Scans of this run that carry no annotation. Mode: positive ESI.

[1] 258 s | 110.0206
BEGIN PEAKS
87.007 , 14
88.806 , 11
89.512 , 26
90.009 , 21
95.512 , 22
98.513 , 100
99.016 , 34
99.513 , 17
END PEAKS

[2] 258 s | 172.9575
BEGIN PEAKS
131.935 , 100
144.001 , 23
155.064 , 19
END PEAKS

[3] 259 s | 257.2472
BEGIN PEAKS
82.947 , 25
89.064 , 9
101.062 , 32
214.998 , 43
229.074 , 30
245.109 , 10
257.251 , 100
END PEAKS

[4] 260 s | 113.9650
BEGIN PEAKS
96.184 , 3
113.965 , 100
END PEAKS

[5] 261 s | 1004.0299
BEGIN PEAKS
223.128 , 38
228.134 , 41
231.912 , 28
251.090 , 27
259.098 , 35
328.220 , 38
358.128 , 13
394.721 , 10
499.303 , 30
579.678 , 14
604.345 , 15
614.315 , 20
633.276 , 16
668.777 , 18
713.938 , 14
715.385 , 26
721.398 , 14
730.007 , 27
800.091 , 13
817.552 , 18
820.995 , 9
821.484 , 10
822.435 , 17
823.049 , 29
858.224 , 21
896.392 , 26
909.430 , 17
921.050 , 26
937.383 , 45
943.995 , 100
944.997 , 37
946.032 , 17
969.078 , 16
987.572 , 25
1001.813 , 42
1001.872 , 10
END PEAKS

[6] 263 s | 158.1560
BEGIN PEAKS
106.992 , 12
113.966 , 11
115.955 , 19
116.972 , 3
128.952 , 9
138.041 , 16
158.155 , 100
END PEAKS

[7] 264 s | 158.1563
BEGIN PEAKS
115.962 , 14
116.983 , 14
123.036 , 20
128.954 , 12
158.154 , 100
END PEAKS

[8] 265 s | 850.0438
BEGIN PEAKS
166.061 , 21
245.936 , 19
285.131 , 17
299.932 , 20
306.230 , 18
390.302 , 5
462.933 , 15
479.516 , 5
479.983 , 6
516.251 , 23
543.958 , 30
583.968 , 20
616.709 , 13
629.674 , 14
635.339 , 20
654.997 , 20
655.678 , 15
675.955 , 19
696.031 , 7
704.668 , 7
705.323 , 8
705.657 , 5
706.726 , 10
744.838 , 22
772.771 , 13
807.997 , 100
810.045 , 12
815.621 , 15
821.387 , 14
846.575 , 6
850.052 , 54
END PEAKS

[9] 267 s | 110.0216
BEGIN PEAKS
87.006 , 41
99.012 , 22
103.126 , 13
110.021 , 100
END PEAKS

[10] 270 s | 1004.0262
BEGIN PEAKS
118.084 , 20
246.860 , 9
250.107 , 18
309.271 , 17
450.937 , 22
452.718 , 6
458.952 , 11
501.118 , 15
517.662 , 10
523.744 , 9
532.736 , 20
540.777 , 16
543.308 , 18
559.903 , 14
565.892 , 16
592.251 , 21
601.250 , 21
628.945 , 16
672.416 , 16
676.619 , 14
755.464 , 8
816.310 , 4
870.028 , 14
876.526 , 8
913.596 , 12
940.791 , 18
941.841 , 23
943.169 , 14
943.996 , 100
944.942 , 5
945.015 , 16
945.824 , 43
946.016 , 8
948.071 , 13
952.102 , 15
END PEAKS

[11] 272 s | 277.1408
BEGIN PEAKS
206.820 , 18
213.162 , 15
230.964 , 18
260.122 , 17
277.142 , 100
END PEAKS

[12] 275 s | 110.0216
BEGIN PEAKS
77.996 , 79
87.003 , 81
89.008 , 79
101.088 , 12
110.019 , 100
END PEAKS

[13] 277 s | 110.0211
BEGIN PEAKS
89.514 , 14
98.515 , 100
110.020 , 59
END PEAKS

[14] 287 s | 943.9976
BEGIN PEAKS
124.037 , 12
130.048 , 25
185.111 , 26
201.125 , 26
212.215 , 5
247.128 , 19
283.030 , 18
318.867 , 15
386.897 , 15
399.221 , 19
400.119 , 20
443.240 , 15
462.183 , 16
466.250 , 17
560.220 , 11
622.413 , 21
634.297 , 12
650.280 , 15
705.409 , 20
719.733 , 11
728.547 , 22
732.331 , 6
733.990 , 12
777.222 , 13
788.357 , 19
882.353 , 16
883.483 , 17
884.716 , 12
898.253 , 12
904.015 , 7
936.641 , 12
940.175 , 6
943.997 , 100
END PEAKS

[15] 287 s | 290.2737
BEGIN PEAKS
206.824 , 17
208.816 , 22
212.191 , 13
214.078 , 21
229.121 , 46
242.247 , 37
244.090 , 6
249.202 , 4
261.787 , 6
273.081 , 23
275.263 , 35
290.274 , 100
END PEAKS

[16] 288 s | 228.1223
BEGIN PEAKS
228.076 , 19
228.124 , 100
228.191 , 18
228.266 , 5
END PEAKS

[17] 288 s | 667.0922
BEGIN PEAKS
254.921 , 7
287.948 , 8
330.986 , 6
352.948 , 7
413.985 , 6
430.781 , 5
449.881 , 8
455.991 , 6
456.897 , 5
475.974 , 6
477.974 , 7
563.587 , 6
574.689 , 6
585.323 , 6
604.205 , 9
607.051 , 6
618.946 , 8
622.029 , 100
623.028 , 11
632.598 , 6
END PEAKS

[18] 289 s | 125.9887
BEGIN PEAKS
84.960 , 100
END PEAKS

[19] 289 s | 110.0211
BEGIN PEAKS
86.007 , 24
90.009 , 4
99.016 , 24
110.020 , 100
END PEAKS

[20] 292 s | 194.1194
BEGIN PEAKS
136.073 , 34
147.121 , 33
151.926 , 9
194.117 , 100
END PEAKS

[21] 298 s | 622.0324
BEGIN PEAKS
162.964 , 3
187.976 , 2
192.851 , 3
226.920 , 2
227.923 , 3
228.128 , 2
228.902 , 2
243.935 , 2
245.936 , 2
248.922 , 3
254.922 , 2
269.938 , 3
270.953 , 2
270.982 , 3
313.937 , 4
329.957 , 3
331.969 , 3
333.943 , 5
349.967 , 3
353.964 , 2
370.953 , 2
391.985 , 3
393.965 , 10
394.001 , 3
475.990 , 2
476.008 , 3
477.986 , 4
478.978 , 2
481.015 , 2
539.998 , 4
541.015 , 2
557.981 , 2
569.897 , 2
573.458 , 4
576.858 , 2
622.030 , 100
END PEAKS

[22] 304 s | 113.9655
BEGIN PEAKS
113.069 , 22
113.965 , 100
114.091 , 71
114.301 , 14
END PEAKS

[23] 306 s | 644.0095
BEGIN PEAKS
235.921 , 80
306.082 , 73
393.905 , 46
396.952 , 39
401.341 , 76
401.960 , 49
429.148 , 38
438.912 , 96
466.911 , 71
514.234 , 53
562.663 , 85
573.530 , 100
601.053 , 86
603.319 , 57
604.242 , 12
627.227 , 19
END PEAKS

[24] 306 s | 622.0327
BEGIN PEAKS
164.958 , 2
209.937 , 2
228.917 , 2
232.928 , 3
239.987 , 2
242.942 , 2
244.941 , 2
247.894 , 3
267.934 , 2
270.016 , 2
272.935 , 3
274.923 , 2
285.947 , 3
288.953 , 2
289.945 , 9
290.000 , 3
290.929 , 2
291.931 , 2
311.924 , 2
331.041 , 2
331.955 , 3
351.950 , 2
353.966 , 2
393.954 , 2
414.004 , 2
414.961 , 3
415.956 , 4
475.988 , 4
477.967 , 2
540.004 , 11
541.002 , 2
557.949 , 2
558.011 , 4
559.031 , 2
562.886 , 2
622.029 , 100
END PEAKS

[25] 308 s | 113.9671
BEGIN PEAKS
77.033 , 100
END PEAKS

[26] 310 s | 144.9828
BEGIN PEAKS
104.006 , 41
121.965 , 15
131.964 , 66
131.982 , 23
144.981 , 100
END PEAKS

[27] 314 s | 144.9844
BEGIN PEAKS
131.961 , 100
END PEAKS

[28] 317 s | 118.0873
BEGIN PEAKS
118.088 , 100
118.125 , 25
END PEAKS

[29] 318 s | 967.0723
BEGIN PEAKS
228.124 , 7
232.928 , 7
232.971 , 7
263.239 , 7
313.974 , 4
329.925 , 5
360.920 , 6
370.990 , 5
411.958 , 7
418.745 , 4
427.908 , 5
451.959 , 7
463.886 , 8
552.324 , 5
567.950 , 4
584.608 , 5
677.975 , 13
712.754 , 4
790.020 , 7
883.936 , 4
909.021 , 6
922.009 , 100
923.021 , 24
924.791 , 7
927.284 , 5
END PEAKS

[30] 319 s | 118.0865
BEGIN PEAKS
107.005 , 13
118.088 , 100
END PEAKS

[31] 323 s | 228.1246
BEGIN PEAKS
114.973 , 19
138.907 , 17
142.963 , 13
142.977 , 14
163.940 , 22
187.775 , 6
212.806 , 13
228.121 , 100
END PEAKS

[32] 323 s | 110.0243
BEGIN PEAKS
89.505 , 100
90.007 , 9
93.758 , 8
98.509 , 91
101.975 , 8
108.517 , 31
END PEAKS

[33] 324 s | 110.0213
BEGIN PEAKS
77.502 , 14
89.508 , 26
90.509 , 16
98.511 , 100
98.534 , 12
99.013 , 12
99.511 , 13
106.534 , 5
110.018 , 31
END PEAKS

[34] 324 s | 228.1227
BEGIN PEAKS
80.948 , 84
145.928 , 29
145.951 , 66
188.099 , 100
END PEAKS

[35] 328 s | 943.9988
BEGIN PEAKS
144.841 , 9
228.117 , 12
252.173 , 5
320.004 , 19
386.733 , 14
407.215 , 13
428.208 , 14
455.237 , 12
455.931 , 10
480.689 , 8
483.170 , 21
498.935 , 10
559.235 , 11
601.658 , 8
602.301 , 8
644.005 , 12
656.751 , 7
681.896 , 11
685.317 , 12
736.548 , 4
736.645 , 9
751.621 , 8
817.370 , 7
827.119 , 11
872.677 , 6
885.726 , 12
901.698 , 15
907.865 , 19
910.197 , 12
943.990 , 100
END PEAKS

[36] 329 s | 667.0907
BEGIN PEAKS
161.025 , 10
227.886 , 5
244.987 , 11
306.932 , 13
331.963 , 8
349.791 , 11
352.938 , 8
391.954 , 13
393.989 , 10
452.935 , 12
460.703 , 14
475.979 , 10
477.994 , 10
481.089 , 10
522.520 , 6
539.042 , 14
541.966 , 14
552.036 , 13
555.975 , 6
559.022 , 7
612.817 , 6
621.448 , 10
622.036 , 100
623.032 , 21
END PEAKS

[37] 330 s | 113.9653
BEGIN PEAKS
113.066 , 10
113.963 , 89
114.094 , 100
END PEAKS

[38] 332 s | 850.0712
BEGIN PEAKS
115.954 , 14
228.117 , 9
283.226 , 7
310.756 , 13
410.824 , 7
414.935 , 12
460.996 , 12
469.943 , 10
490.051 , 7
528.974 , 6
543.950 , 9
545.961 , 11
549.837 , 7
560.638 , 6
584.955 , 8
590.877 , 10
616.840 , 6
639.050 , 6
675.985 , 11
677.684 , 7
723.389 , 10
734.563 , 6
807.996 , 100
808.115 , 8
808.866 , 9
808.968 , 7
809.994 , 9
812.420 , 9
815.342 , 6
816.828 , 6
END PEAKS

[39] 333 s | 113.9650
BEGIN PEAKS
85.925 , 4
113.964 , 100
END PEAKS

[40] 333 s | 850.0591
BEGIN PEAKS
225.931 , 14
226.104 , 22
248.906 , 9
317.933 , 13
319.931 , 13
381.213 , 11
409.712 , 8
431.853 , 8
445.816 , 17
460.838 , 6
469.933 , 12
530.465 , 15
543.979 , 14
561.779 , 8
576.529 , 4
663.064 , 11
667.544 , 5
668.083 , 10
710.534 , 12
732.893 , 10
807.995 , 100
809.025 , 19
844.788 , 20
847.735 , 13
848.151 , 7
END PEAKS

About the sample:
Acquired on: maXis
Run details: run type: blank
Data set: skin swabs
